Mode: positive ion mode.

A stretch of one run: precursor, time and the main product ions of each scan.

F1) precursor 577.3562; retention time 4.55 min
# Ion m/z  Relative intensity %
123.0449  6
123.0785  6
125.0953  5
183.1013  6
227.1384  6
245.1413  7
283.1834  6
306.1746  5
323.2025  5
335.1774  6
345.2451  5
355.1814  6
375.2189  9
435.2359  6
505.3385  16
517.2810  5
521.3535  5
530.6667  6
560.2863  5
574.3112  7
575.3129  41
577.3573  100

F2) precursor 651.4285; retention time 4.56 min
# Ion m/z  Relative intensity %
175.1110  3
177.1236  2
209.1310  3
213.1090  2
243.1143  2
249.1648  2
259.0906  2
265.1433  2
285.1978  2
306.0312  2
335.1780  2
335.2271  2
336.1935  2
337.1207  2
363.1905  2
376.2230  2
460.1855  2
613.3269  2
648.3818  2
649.3478  7
649.4440  2
651.4308  100

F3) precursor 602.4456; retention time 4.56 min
# Ion m/z  Relative intensity %
117.0906  66
125.0957  25
131.0686  39
137.0562  19
153.0890  22
175.1359  36
213.1082  25
227.0540  22
227.1282  30
291.1666  20
327.1627  19
415.2439  21
417.2173  21
429.1395  22
541.4004  22
570.3629  21
585.4177  100
586.3332  23
599.2337  33
599.3156  29
599.3476  35
600.3660  24

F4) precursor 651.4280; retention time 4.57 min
# Ion m/z  Relative intensity %
209.1245  2
223.1526  2
263.1252  2
275.1234  2
307.1572  2
333.1717  2
341.1711  2
391.1809  2
425.2304  2
433.2364  3
469.2227  2
537.2597  2
577.3212  2
601.3397  2
613.3088  3
648.3456  5
648.4136  2
648.4846  2
649.2543  2
649.3486  11
649.3934  7
651.4288  100

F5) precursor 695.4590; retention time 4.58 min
# Ion m/z  Relative intensity %
143.1018  5
151.1118  5
184.0719  3
203.1033  4
208.0600  3
245.1404  3
267.0963  4
313.1271  5
335.1902  4
351.2672  3
353.2238  3
369.1946  3
373.2061  4
393.2402  3
477.2715  3
509.2642  3
597.3840  3
691.3683  5
692.5146  5
693.3363  5
693.3794  8
695.4553  100

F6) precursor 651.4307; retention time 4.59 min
# Ion m/z  Relative intensity %
121.1010  3
184.0743  3
213.1421  3
335.2139  2
337.1988  2
347.1875  3
403.2091  3
409.2181  2
443.2284  4
481.2295  3
491.2609  2
507.2292  3
559.3192  3
581.3480  2
613.3434  3
631.3501  3
648.3181  3
648.3536  5
648.4662  3
649.2732  7
649.3650  16
651.4316  100

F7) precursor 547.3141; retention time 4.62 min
# Ion m/z  Relative intensity %
129.0918  55
135.0804  29
143.0723  34
189.1125  46
213.1112  46
227.1266  69
245.1398  38
309.1688  46
333.1660  30
336.1843  29
341.1993  42
359.2059  76
369.2325  43
373.2197  50
387.2236  55
401.2216  36
511.2961  60
529.2999  51
530.3077  31
545.2767  39
545.3447  82
547.3084  100

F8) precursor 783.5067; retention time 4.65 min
# Ion m/z  Relative intensity %
149.0972  7
233.1301  5
274.1354  5
283.1732  6
298.1458  7
359.1903  5
371.1710  6
431.1736  6
433.2337  5
438.2827  5
454.2231  7
475.1991  5
568.2947  6
574.8978  5
599.2758  5
779.4547  10
779.5577  7
780.4099  7
780.5707  7
781.4257  9
781.4689  7
783.5102  100

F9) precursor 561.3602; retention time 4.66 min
# Ion m/z  Relative intensity %
139.1139  2
143.1053  4
149.0975  4
175.1405  2
179.1109  3
191.1369  2
227.1264  4
277.2212  2
335.2263  2
355.1874  3
381.2794  2
385.3065  2
403.2602  2
443.2720  2
507.3759  2
540.3593  2
541.2922  4
541.3878  2
558.3145  2
559.3248  14
559.3701  3
561.3585  100

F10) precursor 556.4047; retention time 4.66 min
# Ion m/z  Relative intensity %
83.0835  29
101.0613  60
117.0909  28
139.1133  29
149.0615  28
153.0915  45
155.1056  28
163.1150  38
184.0725  26
201.1728  26
205.1336  30
209.1517  32
245.1397  34
289.2002  29
335.2178  28
373.2073  28
537.2727  34
539.3606  28
553.2599  75
553.3036  28
554.3280  37
556.4018  100

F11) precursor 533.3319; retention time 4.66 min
# Ion m/z  Relative intensity %
93.0690  47
107.0840  32
184.0717  85
227.1284  39
244.2824  48
335.1914  30
336.2378  35
373.2218  47
387.2324  39
391.2099  37
403.2079  25
417.2290  27
513.3528  25
515.3174  71
516.2818  35
516.3288  30
518.3274  89
519.3405  31
530.3141  38
531.2689  62
531.3015  100
531.3648  38

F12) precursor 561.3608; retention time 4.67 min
# Ion m/z  Relative intensity %
96.0495  2
99.0462  2
143.1078  2
169.0833  2
189.1099  2
217.1521  2
226.1418  2
251.1634  2
257.1544  2
278.1620  2
279.1543  2
332.2161  2
347.1505  2
363.1884  2
371.1908  3
505.3077  2
541.3020  2
541.3949  3
558.3105  2
559.3260  9
559.3698  3
561.3593  100

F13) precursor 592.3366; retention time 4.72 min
# Ion m/z  Relative intensity %
161.1017  33
161.1288  35
171.1006  30
189.1151  56
199.0961  55
213.1056  54
227.1327  100
228.1353  42
245.1395  48
333.1749  40
361.2029  34
387.1967  82
388.2068  33
401.2126  34
415.2344  38
437.2197  57
557.3038  61
558.3007  32
575.3635  39
589.2917  57
589.3646  56
590.3141  50

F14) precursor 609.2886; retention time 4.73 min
# Ion m/z  Relative intensity %
127.0771  7
151.0776  11
159.0339  6
209.0793  7
227.0612  9
231.1237  8
245.1468  6
293.1901  6
309.1641  8
355.2514  6
407.2167  6
413.2151  6
421.1907  14
423.1963  9
435.1944  8
606.1789  6
606.3452  7
606.3928  6
607.2643  9
607.3417  19
607.4154  10
609.2874  100

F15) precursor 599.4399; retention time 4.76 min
# Ion m/z  Relative intensity %
89.0656  14
117.0896  25
133.1056  10
147.1189  12
151.1125  14
175.1339  21
185.0910  11
191.1043  13
197.0720  11
205.1205  9
211.1326  15
227.1230  12
233.1771  18
251.1373  10
261.1699  12
353.2366  10
378.2679  9
414.2538  10
596.3456  15
597.2907  100
597.3521  89
599.4338  14

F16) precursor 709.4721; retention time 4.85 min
# Ion m/z  Relative intensity %
131.0745  3
143.1041  3
158.0652  3
169.0845  2
175.1500  3
181.1234  2
184.0785  8
272.1214  3
295.0945  3
295.2446  2
322.0898  2
349.1972  3
369.1990  3
397.2125  3
401.2044  3
415.2197  4
689.4059  3
706.4205  3
707.2709  3
707.3819  8
707.4606  5
709.4729  100

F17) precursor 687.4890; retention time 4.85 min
# Ion m/z  Relative intensity %
117.0903  100
147.1037  18
148.0525  14
175.1327  62
209.1266  14
227.1416  16
233.1754  19
291.2184  25
307.1917  14
335.2344  16
349.2531  13
353.2011  17
363.1817  22
381.2244  17
397.2251  16
497.2787  13
622.3214  17
684.3300  15
684.3760  23
685.3631  33
685.4258  26
687.4864  14

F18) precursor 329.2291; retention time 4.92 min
# Ion m/z  Relative intensity %
93.0707  9
99.0446  4
99.0803  5
116.0113  5
128.0559  5
148.1161  5
162.0996  5
205.0362  4
212.0867  4
245.0661  5
291.2077  7
292.2014  9
293.1368  5
295.2408  6
300.1668  7
305.1533  4
309.1690  4
309.1993  5
316.1371  5
324.1210  5
327.1723  5
329.2310  100

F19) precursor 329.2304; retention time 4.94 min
# Ion m/z  Relative intensity %
85.0638  6
105.0373  4
132.0489  5
152.0803  4
155.1051  4
167.0322  4
179.1037  5
229.1128  5
243.0954  9
243.1712  4
257.1760  7
259.1332  4
261.1255  5
265.2215  4
267.2329  5
275.2021  4
291.2529  4
293.2028  5
293.2398  5
309.2233  9
327.1819  11
329.2283  100

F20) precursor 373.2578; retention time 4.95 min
# Ion m/z  Relative intensity %
123.0991  3
173.1569  4
175.1350  4
189.0495  3
195.1421  3
199.1535  5
200.1498  3
213.0690  3
215.1791  3
237.0896  4
243.0967  4
251.1059  4
273.2265  3
274.1121  3
274.1926  3
294.1776  4
345.1721  4
357.1549  3
371.1976  4
371.2445  4
371.2802  4
373.2552  100

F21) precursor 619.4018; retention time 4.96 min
# Ion m/z  Relative intensity %
204.9743  12
243.9424  17
245.9370  30
247.9350  16
267.9427  14
269.9376  19
274.9351  13
287.9477  17
289.9436  21
290.9284  14
291.9368  12
309.9515  15
331.9548  19
393.9696  30
413.9765  15
415.9714  13
455.9883  20
475.9940  28
477.9900  30
540.0068  77
558.0168  34
619.4031  100

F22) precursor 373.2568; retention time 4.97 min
# Ion m/z  Relative intensity %
109.1003  5
124.0838  4
143.0534  5
143.0752  6
157.1220  4
197.1008  4
216.1222  5
225.0923  5
245.1445  6
261.1768  5
284.1450  4
295.2290  9
303.1224  5
321.2707  5
335.2213  7
350.7097  5
353.2716  8
355.2480  4
371.1497  4
371.2277  10
371.2750  10
373.2570  100

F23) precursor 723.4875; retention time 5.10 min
# Ion m/z  Relative intensity %
147.0822  2
161.0886  1
166.1311  1
184.0706  2
223.1325  2
313.1639  1
337.2306  1
409.2151  2
415.2325  1
416.2530  1
417.2253  2
421.1992  1
444.2661  1
457.6983  1
513.8115  2
705.4341  1
706.4405  1
720.3980  2
720.4505  3
721.3511  3
721.4485  2
723.4879  100

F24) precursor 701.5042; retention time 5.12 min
# Ion m/z  Relative intensity %
103.0738  16
107.0870  15
117.0907  100
161.1162  21
175.1316  78
213.1101  20
219.1613  19
233.1749  48
234.1827  17
241.1224  19
277.2032  15
295.2322  15
393.2243  21
459.2673  19
493.2530  16
667.3766  17
681.3964  17
698.3454  21
698.9801  15
699.3779  31
699.4493  20
701.5059  38

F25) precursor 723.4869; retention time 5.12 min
# Ion m/z  Relative intensity %
127.1103  1
135.1234  1
142.1255  1
184.0721  5
185.1227  1
197.1333  1
199.0680  1
234.1807  1
319.1940  2
409.2183  1
445.1890  1
453.3266  2
464.1849  1
469.2344  2
541.2006  1
702.3824  1
720.2472  1
720.4227  3
720.5236  1
721.3797  3
721.4655  2
723.4874  100

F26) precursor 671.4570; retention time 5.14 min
# Ion m/z  Relative intensity %
83.0517  32
109.0658  42
117.0905  100
131.0699  55
159.1212  26
175.1321  56
181.1272  26
189.1140  55
226.1369  32
227.1299  49
233.1803  39
247.0870  27
247.1499  26
291.2207  28
497.2838  27
624.3387  26
657.4813  79
658.4850  26
668.3488  44
669.3337  42
669.3916  64
669.4354  31

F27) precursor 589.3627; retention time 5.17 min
# Ion m/z  Relative intensity %
227.1277  82
229.1393  35
245.1329  33
335.2153  45
383.2397  36
385.2289  67
387.2329  33
399.2483  46
401.2528  63
411.3283  44
415.2295  42
545.3630  43
553.3312  77
555.3008  42
569.3228  40
571.3489  97
572.3616  42
573.3670  35
586.4108  63
587.2612  43
587.3251  100
587.4140  61

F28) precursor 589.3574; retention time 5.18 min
# Ion m/z  Relative intensity %
125.0976  42
139.1119  32
173.0949  36
227.1274  100
267.1682  42
291.2005  32
387.2345  37
407.3326  32
411.3229  30
412.2467  34
415.2259  46
429.2567  74
471.2487  30
537.3068  67
553.3288  34
555.3148  33
569.3350  38
571.3487  82
573.3253  30
587.3198  93
587.3716  77
589.3589  90

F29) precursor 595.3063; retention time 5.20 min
# Ion m/z  Relative intensity %
101.0582  5
133.0919  6
151.1105  5
171.1187  7
183.1800  5
211.0943  9
227.1305  5
238.1737  5
245.1529  5
291.1905  5
297.2759  7
317.1703  5
375.0419  5
385.2217  5
407.2071  7
437.2238  5
562.3234  5
570.7527  6
580.3463  7
592.3752  24
593.3670  16
595.3063  100

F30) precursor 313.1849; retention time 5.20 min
# Ion m/z  Relative intensity %
91.0537  45
99.0447  16
119.0854  39
121.1131  16
149.0541  24
150.0640  27
161.1203  20
163.1092  24
173.1177  20
181.1313  25
197.1467  20
235.0157  19
237.1099  19
251.1298  21
255.1250  17
263.0996  19
275.2083  24
287.0601  18
293.2156  34
294.2626  22
295.2191  20
313.1864  100

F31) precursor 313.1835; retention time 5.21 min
# Ion m/z  Relative intensity %
85.0976  29
91.0539  56
95.0800  25
105.0694  20
107.0841  21
109.0978  39
121.1017  27
125.0992  20
131.0906  22
147.1180  24
149.0583  35
155.1058  35
158.0706  21
163.1137  20
173.1172  29
197.1537  51
198.1436  22
276.2067  32
277.2271  25
295.2201  24
311.2235  35
313.1847  100

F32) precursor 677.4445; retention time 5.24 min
# Ion m/z  Relative intensity %
133.0995  4
141.0675  2
143.1083  2
184.0739  3
199.1097  3
226.1182  2
227.1321  5
233.1821  2
362.6678  2
367.2301  2
415.2488  6
451.2314  2
473.2546  2
486.2702  2
621.3439  2
657.4786  3
661.4366  3
674.3865  4
674.4974  5
675.3652  5
675.4379  5
677.4437  100

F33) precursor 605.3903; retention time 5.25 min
# Ion m/z  Relative intensity %
99.0450  4
109.1052  3
125.0951  3
129.0897  3
151.0748  3
161.0970  3
228.1321  3
257.1467  3
268.1799  3
328.2130  3
415.2377  6
425.3370  6
426.3326  4
567.3250  5
573.3102  2
585.3352  3
589.3397  2
602.3498  4
602.4135  4
603.3380  7
603.3820  7
605.3862  100

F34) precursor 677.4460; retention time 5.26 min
# Ion m/z  Relative intensity %
117.0946  2
125.0955  3
127.0754  3
155.1505  2
165.0967  2
179.1138  2
184.0739  6
221.1183  2
273.1283  2
276.1862  2
437.2914  2
451.3203  3
469.2433  3
470.2525  2
498.3885  2
553.3436  2
674.3301  2
674.3965  6
675.3639  4
675.4124  4
675.5117  4
677.4445  100

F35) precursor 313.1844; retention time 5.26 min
# Ion m/z  Relative intensity %
81.0700  20
85.1009  11
97.0653  13
107.0900  20
125.0952  19
136.1240  11
142.1268  15
145.1012  14
151.1121  17
195.0425  11
213.1425  13
224.0984  12
249.2248  13
250.1433  12
259.2091  16
270.2511  12
275.2004  18
277.2048  12
293.2122  23
295.2343  12
311.2568  12
313.1831  100

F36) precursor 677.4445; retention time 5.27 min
# Ion m/z  Relative intensity %
115.0733  2
142.0876  2
173.1184  2
185.1148  2
213.1306  3
227.1269  2
227.1770  2
255.1318  2
352.2415  2
399.2401  2
466.3261  2
517.3164  2
524.2384  2
617.3262  2
657.3718  2
661.4292  3
674.3752  2
674.4918  2
675.3558  2
675.4057  2
675.4587  2
677.4454  100

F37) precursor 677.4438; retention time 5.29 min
# Ion m/z  Relative intensity %
95.0822  4
117.0911  6
128.0643  3
175.1369  3
184.0746  7
221.0959  2
225.1891  2
263.2376  3
265.1427  3
267.2481  2
400.2287  2
405.1553  3
483.3092  2
517.2397  3
639.3954  3
658.3353  2
674.3621  2
674.4017  3
675.3510  4
675.3856  3
675.4270  7
677.4421  100

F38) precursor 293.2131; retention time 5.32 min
# Ion m/z  Relative intensity %
93.0746  9
95.0477  11
109.0612  9
113.0488  7
121.0666  11
123.0795  10
127.1166  8
163.0728  7
165.0987  8
165.1291  8
170.1066  10
175.1117  13
197.0378  8
201.0995  7
223.1675  7
225.0940  8
229.1116  8
253.1683  10
265.1391  7
275.2006  14
291.2154  7
293.2131  100

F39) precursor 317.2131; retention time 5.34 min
# Ion m/z  Relative intensity %
83.0863  18
109.0992  9
121.1011  9
133.1019  12
147.1176  9
149.0970  25
161.1330  11
163.1153  11
169.1669  12
189.1275  14
190.1320  9
200.1630  9
215.1395  21
245.2251  11
263.2358  12
271.2036  18
272.2105  16
279.2346  13
299.2600  14
315.1953  11
315.2356  16
317.2121  100

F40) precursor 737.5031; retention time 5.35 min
# Ion m/z  Relative intensity %
175.1347  2
177.1151  1
183.1008  2
189.1108  1
221.1576  2
227.0616  2
251.1558  1
288.2078  1
335.2923  1
390.3135  2
411.2324  2
421.2652  1
435.3029  1
643.4199  2
699.4059  1
699.4633  2
701.4008  1
733.5589  1
734.5615  1
735.3850  3
735.4362  2
737.5014  100

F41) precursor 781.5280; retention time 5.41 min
# Ion m/z  Relative intensity %
137.1065  2
143.1089  2
163.1125  2
189.1154  2
193.2011  1
195.0782  2
227.1259  2
245.1473  2
359.2617  1
415.2339  2
429.3766  2
443.2204  2
502.0600  2
602.3779  2
603.0659  2
763.4481  2
777.4055  2
778.4351  3
778.4806  2
778.5815  3
779.3994  2
781.5275  100

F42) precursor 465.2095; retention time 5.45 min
# Ion m/z  Relative intensity %
97.0674  8
111.1105  6
145.1095  6
210.1559  5
237.1174  7
383.1552  5
385.2153  7
385.2923  100
386.2922  18
409.3036  8
420.1799  6
427.2761  7
431.2675  6
438.1918  7
440.1573  11
442.1553  12
444.3678  12
447.2783  8
458.1692  10
459.1718  6
462.3251  6
462.3741  9

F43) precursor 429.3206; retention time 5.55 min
# Ion m/z  Relative intensity %
86.0989  4
87.0421  5
89.0592  5
133.1015  5
148.0884  9
172.1351  4
176.9118  4
183.1067  8
187.1617  5
191.1773  9
197.1468  5
356.2686  5
391.2495  5
409.3085  5
409.3508  4
411.2504  8
411.3231  6
413.3077  6
427.2859  9
427.3093  8
427.3502  7
429.3179  100

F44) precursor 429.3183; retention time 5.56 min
# Ion m/z  Relative intensity %
101.0934  6
111.0824  7
117.0911  5
125.0943  7
135.1227  7
141.0611  5
145.1013  6
146.1118  5
157.1097  4
163.1109  4
175.1414  4
177.1246  8
220.1263  4
225.1689  6
255.1982  4
271.1984  4
281.1484  5
291.2144  5
301.1338  4
412.2970  5
427.3163  6
429.3182  100

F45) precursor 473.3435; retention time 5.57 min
# Ion m/z  Relative intensity %
81.0706  6
107.0866  6
139.1131  6
147.1189  8
153.0927  6
161.0927  8
163.1118  6
175.1357  15
197.1415  6
199.1501  6
215.1453  6
217.1599  6
329.2558  6
421.3065  6
437.3391  8
453.2948  12
454.3366  8
457.3476  8
470.3377  8
471.2909  6
471.3502  14
473.3473  100

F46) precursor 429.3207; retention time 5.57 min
# Ion m/z  Relative intensity %
85.0646  5
93.0711  5
117.0915  12
135.1217  5
147.1062  5
157.1060  6
197.1318  7
227.1416  6
230.0598  5
233.1749  7
235.2064  7
241.1861  6
255.1746  6
256.1245  7
301.2156  5
335.7102  5
371.2089  5
384.2695  7
409.3703  5
411.2863  9
427.3062  8
429.3182  100

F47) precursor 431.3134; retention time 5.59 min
# Ion m/z  Relative intensity %
93.0626  5
99.0771  8
103.0801  3
117.0919  34
123.1077  4
146.1108  4
159.0610  4
163.1507  4
175.1334  20
219.1652  4
233.1715  6
261.1691  4
263.1680  4
287.1631  4
315.2262  3
357.2774  5
395.3383  3
411.3120  4
411.3592  5
414.3143  3
429.3183  100
431.3169  10

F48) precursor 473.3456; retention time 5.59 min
# Ion m/z  Relative intensity %
87.0662  9
95.0843  8
117.0919  15
121.0979  8
131.0831  10
149.1243  10
149.1334  11
163.1149  9
175.1340  17
193.1643  9
201.1618  13
214.1584  7
215.1811  10
217.1558  7
227.1415  8
233.1803  13
403.2038  7
435.3197  8
437.3481  8
466.1628  8
471.3373  19
473.3488  100

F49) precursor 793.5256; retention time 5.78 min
# Ion m/z  Relative intensity %
123.0400  2
123.0818  3
133.0882  2
262.1725  2
293.2049  2
378.2036  2
466.3466  2
593.2144  2
693.4753  20
694.4785  8
695.4751  3
715.4883  3
715.5262  2
779.4493  2
789.4612  3
789.5628  3
790.4945  3
790.5565  5
791.3673  2
791.4099  3
791.4980  3
793.5281  100

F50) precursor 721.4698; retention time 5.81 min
# Ion m/z  Relative intensity %
125.0993  6
133.0862  4
139.0708  3
169.0768  3
187.1060  5
209.1375  3
251.1562  3
385.1749  7
433.1903  3
443.2578  3
583.4449  4
584.4450  4
627.4598  3
643.4392  3
644.4959  25
681.3983  4
685.4523  4
718.4612  3
719.4265  5
719.4557  4
719.4931  5
721.4717  100

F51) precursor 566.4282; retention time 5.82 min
# Ion m/z  Relative intensity %
111.0785  4
123.0795  4
187.1494  4
199.1816  37
200.1816  13
227.1411  5
227.1753  45
228.1788  9
229.1743  5
267.2427  12
295.2299  5
340.2590  37
341.2534  4
408.3247  5
425.3538  8
453.3462  39
454.3423  13
538.4279  21
539.4440  12
563.3381  13
564.3743  6
566.4319  100

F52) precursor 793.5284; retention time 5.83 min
# Ion m/z  Relative intensity %
127.0741  2
133.0806  2
171.0650  2
175.1282  2
213.1038  2
223.1357  2
229.1408  2
387.2465  2
610.3700  2
675.4887  2
693.4769  20
694.4877  2
695.4576  2
715.5157  2
755.4033  2
757.8832  2
789.4095  3
789.5791  2
790.4962  2
790.5441  2
791.4750  3
793.5261  100

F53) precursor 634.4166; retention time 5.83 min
# Ion m/z  Relative intensity %
136.0726  3
142.0854  19
154.0872  31
155.0885  5
172.0955  5
177.1102  3
293.2088  4
295.2186  3
424.3517  5
436.3404  10
437.3431  4
454.3527  100
455.3553  27
456.3581  8
472.3657  24
473.3678  8
474.3476  3
556.4394  21
615.3740  4
616.4127  10
617.4047  5
632.3873  3

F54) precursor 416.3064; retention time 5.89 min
# Ion m/z  Relative intensity %
96.0882  8
99.0798  14
108.0858  37
115.0781  22
117.0920  83
118.0938  7
138.1097  8
143.0680  7
146.1131  13
157.1213  8
161.0803  8
175.1328  100
176.1425  7
201.1239  7
233.1780  54
291.2211  12
309.2325  7
349.2601  12
397.1712  9
397.3105  7
399.2942  8
414.2759  8

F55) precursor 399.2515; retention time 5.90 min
# Ion m/z  Relative intensity %
83.0861  26
101.0955  15
109.1020  14
111.1200  6
133.1057  8
143.0142  10
155.0035  6
175.0982  6
185.1339  8
191.1478  5
199.0716  72
203.1897  5
211.1564  5
225.0872  7
267.1242  5
289.2190  6
299.1632  100
300.1674  8
343.1762  5
379.2676  5
397.2850  7
399.2527  78

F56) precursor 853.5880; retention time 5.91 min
# Ion m/z  Relative intensity %
119.0845  1
169.1245  1
184.0766  1
189.1153  1
421.2281  1
514.3643  1
515.3415  1
621.4169  1
689.4059  1
776.5821  1
807.5310  1
849.6445  1
850.6330  1
851.5400  1
851.6335  1
853.5861  100

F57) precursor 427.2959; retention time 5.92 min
# Ion m/z  Relative intensity %
81.0306  40
99.0819  46
111.0507  15
117.0916  100
135.1183  16
146.1155  18
157.1039  55
175.1326  32
183.1205  19
233.1756  32
235.1682  15
255.1648  24
309.2249  15
313.2028  15
386.1801  18
391.3047  20
409.3182  27
409.3493  20
411.3042  17
412.3260  17
425.2689  25
425.3408  28

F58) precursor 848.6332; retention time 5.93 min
# Ion m/z  Relative intensity %
97.0641  5
100.0468  5
117.0881  28
133.0899  6
148.0389  5
175.1330  37
184.0733  14
189.1105  8
223.1621  7
233.1762  13
251.1886  5
349.2534  6
383.2068  6
505.3212  10
507.3157  6
507.3621  6
511.3302  5
513.3128  7
831.5940  11
845.5287  6
846.6114  7
848.6331  100

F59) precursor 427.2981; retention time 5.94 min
# Ion m/z  Relative intensity %
81.0313  85
117.0905  100
151.1140  15
159.1188  18
171.0803  18
173.1237  21
175.1337  82
186.1234  68
199.1521  19
233.1526  22
233.1764  18
234.1733  17
313.2020  23
329.1841  18
331.2235  24
355.3018  16
385.1924  28
389.2476  26
409.3175  26
411.2553  24
411.3174  18
425.2914  17

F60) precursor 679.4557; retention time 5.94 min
# Ion m/z  Relative intensity %
83.0855  3
133.0823  4
145.0941  3
155.0999  3
171.0060  3
179.1421  3
207.0375  3
208.1439  3
263.2413  4
295.2323  4
309.2236  3
333.2182  4
341.2096  10
342.2172  9
349.1750  3
359.2235  16
360.2234  3
645.4136  3
677.3470  3
677.3953  8
677.4818  4
679.4592  100
